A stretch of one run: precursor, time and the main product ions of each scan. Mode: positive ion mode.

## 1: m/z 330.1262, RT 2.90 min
mz,intensity
330.1232,100
328.1135,34
297.1493,31
280.0955,6
266.1456,7
255.1142,6
204.9592,11
198.0955,9
182.0635,25
168.0936,10
164.1183,8
151.0976,11
150.0936,30
149.0732,17
120.0778,14
99.0765,9

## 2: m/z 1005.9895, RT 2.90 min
mz,intensity
1005.9889,100
1004.4276,13
1002.1178,19
1001.9940,21
1001.8776,28
1001.1074,20
997.5006,18
894.1121,20
864.9359,20
846.7599,14
809.3814,53
808.8604,26
760.3561,13
714.4041,13
677.8214,24
594.8345,13
584.3239,13
528.2473,13
524.8150,13
434.2014,13
168.0620,16
86.0983,16

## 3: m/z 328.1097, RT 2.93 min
mz,intensity
328.1096,100
318.0806,10
309.1418,6
249.1582,16
227.8420,7
182.0596,12
167.1142,11
149.0719,7
120.0754,7

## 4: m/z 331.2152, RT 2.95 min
mz,intensity
329.1055,36
314.0952,100
305.9950,41
275.8415,36
264.9131,54
256.1089,50
255.1165,37
241.1033,31
225.0509,43
213.0983,43
199.1084,27
193.9886,29
186.9497,47
182.0665,29
158.9976,53
157.1067,59
81.0717,64

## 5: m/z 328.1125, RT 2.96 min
mz,intensity
328.1119,100
313.0825,7
312.2650,4
299.0659,3
296.1329,4
295.2140,3
295.1305,18
294.1294,5
281.1097,4
280.1074,3
254.9756,3
207.0559,4
206.1239,3
150.0887,2
145.0447,6
80.9467,3

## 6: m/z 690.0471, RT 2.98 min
mz,intensity
682.3672,9
668.7785,10
656.8575,10
656.5319,18
638.5176,10
606.7952,10
588.8645,11
570.9612,10
557.3456,10
524.9979,11
496.8809,9
445.2396,11
434.4461,11
430.3994,10
384.9357,10
317.1588,12
296.1697,11
256.1025,10
227.0959,10
186.1091,12
173.1295,100
129.1004,12

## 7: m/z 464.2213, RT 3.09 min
mz,intensity
464.2175,100
447.2384,11
435.1472,6
408.1072,6
405.1977,7
389.1785,5
382.0936,5
377.9521,5
370.0194,6
344.9528,8
332.1756,10
298.1319,9
297.1227,53
289.1690,6
288.1580,28
279.1064,6
270.8846,7
257.0416,7
203.0570,6
168.0554,7
124.0753,6
98.9738,7

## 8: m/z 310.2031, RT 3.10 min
mz,intensity
310.2039,100
308.2117,7
266.8673,8
265.8361,12
252.1310,5
251.1242,26
251.0044,6
238.0084,5
231.1551,4
225.1308,6
225.0045,7
206.1041,8
149.1085,10
149.0938,8
140.8934,7
121.0962,6
85.0271,36
82.9869,5

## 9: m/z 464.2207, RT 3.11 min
mz,intensity
464.2184,100
445.2189,6
407.9258,6
405.2010,14
361.0206,6
331.1568,4
319.1957,4
311.0453,4
302.1714,5
298.1332,8
298.1123,7
297.1207,26
289.1604,15
288.1600,41
250.8231,6
247.0438,5
210.1175,9
203.0731,12
184.0779,6
182.0564,5
152.0662,4
86.9873,5

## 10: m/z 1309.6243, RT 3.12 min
mz,intensity
1308.0566,24
1307.9244,22
1305.2589,48
1304.6119,29
1304.3604,25
1299.7789,25
1298.5013,22
1297.1038,22
1295.6663,23
1282.5785,27
1258.3873,33
854.1620,23
657.2275,22
367.1362,27
366.1366,100
292.1050,32
274.0919,53
204.0845,47
187.0833,26
168.0657,74
138.0523,63
120.0764,34

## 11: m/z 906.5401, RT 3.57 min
mz,intensity
901.4876,26
892.9810,27
881.6826,32
859.2293,26
850.1216,27
674.8608,27
427.2581,26
366.1380,38
341.2163,26
243.1347,30
241.0761,29
216.0954,30
204.0820,26
181.0578,33
138.0556,26
132.0793,45
130.1059,30
130.0708,30
129.1017,66
120.0799,100
86.0952,61
84.0417,30

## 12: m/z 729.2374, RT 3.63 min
mz,intensity
697.4850,1
688.6434,1
655.9325,2
535.1676,1
519.1591,10
518.1570,29
517.1541,100
502.1570,1
501.1431,2
500.1435,8
499.1410,24
323.0797,4
305.0689,3
287.0573,3
274.0118,2
269.0473,5
257.0457,1
242.0312,1
239.0354,3
175.0902,2
159.0910,1
86.0931,2

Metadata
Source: Homo sapiens
MS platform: maXis
Study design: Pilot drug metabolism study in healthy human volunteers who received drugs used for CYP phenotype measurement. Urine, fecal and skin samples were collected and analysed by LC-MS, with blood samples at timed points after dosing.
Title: DrugMetabolism
Tags: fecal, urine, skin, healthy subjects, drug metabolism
